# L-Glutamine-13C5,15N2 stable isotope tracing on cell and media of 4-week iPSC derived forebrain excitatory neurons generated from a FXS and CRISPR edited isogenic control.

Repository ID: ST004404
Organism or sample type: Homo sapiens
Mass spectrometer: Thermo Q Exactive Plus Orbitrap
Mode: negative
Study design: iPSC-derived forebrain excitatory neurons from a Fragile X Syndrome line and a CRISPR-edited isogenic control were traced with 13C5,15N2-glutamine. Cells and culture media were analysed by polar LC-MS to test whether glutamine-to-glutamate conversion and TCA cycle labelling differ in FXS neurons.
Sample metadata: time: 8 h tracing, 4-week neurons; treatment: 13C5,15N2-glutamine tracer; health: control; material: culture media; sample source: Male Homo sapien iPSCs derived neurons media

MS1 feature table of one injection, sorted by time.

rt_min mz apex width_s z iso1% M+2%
0.71 156.041 1.1e5 10 - - -
0.71 112.014 9.2e4 14 - - -
0.71 185.111 8.7e4 7 - - -
0.73 190.081 1.2e5 14 - - -
0.73 178.025 1.1e5 12 - - -
0.73 207.052 1.0e5 7 - - -
0.73 185.057 9.3e4 9 - - -
0.73 147.019 9.2e4 7 - - -
0.73 198.042 9.0e4 12 - - -
0.73 254.080 8.2e4 9 - - -
0.76 192.041 8.8e4 14 - - -
0.80 106.044 1.6e5 10 - - -
0.88 121.028 3.2e5 13 - - -
0.90 95.979 1.1e5 23 - - -
0.92 106.044 1.3e5 6 - - -
0.92 103.029 8.7e4 7 - - -
0.97 215.009 1.1e5 68 - - -
0.97 154.946 8.7e4 20 - - -
1.00 185.154 1.2e5 78 - - -
1.00 123.044 8.8e4 10 - - -
1.05 94.003 6.1e5 12 - - -
1.05 117.020 5.4e5 7 - - -
1.05 76.003 5.1e5 7 - - -
1.05 76.987 3.3e5 6 - - -
1.05 115.014 2.6e5 17 - - -
1.05 97.003 2.5e5 43 - - -
1.05 223.074 2.1e5 4 - - -
1.05 109.003 2.0e5 13 - - -
1.05 123.030 1.9e5 17 - - -
1.05 220.084 1.3e5 4 - - -
1.05 133.065 1.3e5 88 - - -
1.05 93.027 1.3e5 6 - - -
1.05 112.003 1.2e5 16 - - -
1.05 126.066 9.6e4 9 - - -
1.05 148.014 9.3e4 12 - - -
1.05 213.186 8.8e4 19 - - -
1.05 96.019 8.7e4 13 - - -
1.05 163.025 8.6e4 19 - - -
1.05 148.087 8.4e4 7 - - -
1.05 123.038 8.3e4 7 - - -
